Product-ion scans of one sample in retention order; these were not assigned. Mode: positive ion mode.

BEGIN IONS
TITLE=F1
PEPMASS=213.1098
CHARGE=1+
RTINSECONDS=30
72.0811 10
86.0967 15
99.0444 7
107.0857 10
109.0648 12
111.0800 10
121.0653 9
125.0600 17
149.0962 14
153.0548 12
153.0659 15
167.0702 16
195.1007 20
213.1096 100
END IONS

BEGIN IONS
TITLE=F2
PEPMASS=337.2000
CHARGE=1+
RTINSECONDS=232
67.0547 5
77.0124 5
85.0650 7
93.0704 8
99.0442 10
99.0806 6
107.0857 10
111.0809 6
119.0854 11
121.1015 5
129.9827 5
203.0695 5
290.8933 5
337.1990 100
END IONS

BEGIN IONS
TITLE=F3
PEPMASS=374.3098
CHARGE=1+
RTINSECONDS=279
254.2482 29
255.2516 100
374.3100 10
END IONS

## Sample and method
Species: Homo sapiens
MS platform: Q Exactive
Study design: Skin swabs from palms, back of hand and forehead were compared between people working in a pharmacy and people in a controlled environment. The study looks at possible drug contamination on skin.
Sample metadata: material: skin swab
Title: Pharm vs Control Skin study
Keywords: Skin, Metabolomics, Drugs
